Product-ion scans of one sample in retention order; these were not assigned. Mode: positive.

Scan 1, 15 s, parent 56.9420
55.935;100
56.937;13
56.364;2

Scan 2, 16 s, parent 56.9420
55.934;100
56.932;19
57.330;10

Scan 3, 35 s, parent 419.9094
280.961;100
252.967;60
278.964;38
250.970;28
172.049;21
322.984;19
320.993;10
223.959;8
251.955;8
253.963;7
279.962;6
295.974;6
333.882;6
225.962;5
304.877;5
281.964;5
235.972;5
197.064;5
313.873;4
266.944;4
323.982;4
144.054;3
200.046;3
321.992;3
201.045;3
145.039;3
276.940;3
296.974;3
58.064;3
324.879;3
316.869;3
303.981;3
190.031;3
293.972;3
173.054;2
254.953;2

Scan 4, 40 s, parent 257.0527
104.036;100
131.047;40
103.028;35
159.042;30
132.030;29
174.051;29
119.046;21
160.051;21
130.040;19
105.044;17
146.060;16
81.032;11
134.954;10
80.049;10
63.018;10
146.037;9
133.036;9
132.050;8
93.044;8
53.031;8
116.032;8
183.054;7
144.032;6
142.035;6
184.035;6
96.076;6
77.024;5
185.043;5
202.016;5
156.045;5
141.027;5
187.037;4
131.943;4
158.039;4
173.040;4
212.056;4

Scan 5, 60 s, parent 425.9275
240.100;100
268.094;87
347.012;28
349.010;22
241.101;20
225.088;17
304.005;12
306.008;8
84.057;7
250.083;7
425.926;6
346.009;6
269.093;6
348.016;4
318.994;4
318.006;4
329.007;3
251.082;3
357.877;3
304.968;2
242.105;2
293.072;2
371.904;2
350.011;2
69.008;2
408.916;2

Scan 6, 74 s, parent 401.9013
280.960;100
278.963;50
252.964;37
172.050;34
250.970;23
225.954;18
253.967;14
281.961;12
200.043;12
223.958;11
253.945;8
295.972;8
251.975;7
237.957;7
173.051;6
251.955;6
322.985;6
136.048;6
215.052;6
293.971;5
145.037;5
275.848;5
305.980;5
294.962;4
144.053;4
249.847;4
320.985;4
279.961;4
93.045;4
234.947;3
68.048;3
260.958;3
279.977;3
294.987;3
332.867;3
158.046;3

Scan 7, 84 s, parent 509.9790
60.057;100
304.874;88
306.871;48
332.864;45
330.863;41
86.036;34
376.863;24
348.895;22
377.861;18
358.860;18
360.865;16
360.836;16
376.899;15
334.867;14
350.874;14
313.959;14
279.932;14
417.900;13
337.831;13
255.950;13
277.864;12
285.977;12
359.861;11
349.827;11
294.858;11
292.871;11
335.879;11
303.842;11
334.842;10
258.958;10
278.863;10
283.963;10
245.063;10
88.085;10
305.874;10
271.956;10

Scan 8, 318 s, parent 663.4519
495.265;100
439.204;46
496.269;37
57.070;24
383.137;21
551.324;20
327.076;13
552.330;12
440.204;11
497.273;6
384.144;4
441.214;3
251.043;3
307.109;2
553.332;2

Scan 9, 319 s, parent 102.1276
58.065;100

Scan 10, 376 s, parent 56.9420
55.934;100
56.940;4
55.994;2

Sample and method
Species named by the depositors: Marine sponges, algae and tunicates
Study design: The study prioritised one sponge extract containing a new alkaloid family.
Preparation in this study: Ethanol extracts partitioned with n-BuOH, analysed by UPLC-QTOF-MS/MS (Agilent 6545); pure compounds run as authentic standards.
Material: marine sponge n-BuOH extract
Extract: n-BuOH partition of EtOH extract
Method: UPLC-QTOF MS/MS, Agilent 6545
Dataset: Marine Specimens Lab
Accession: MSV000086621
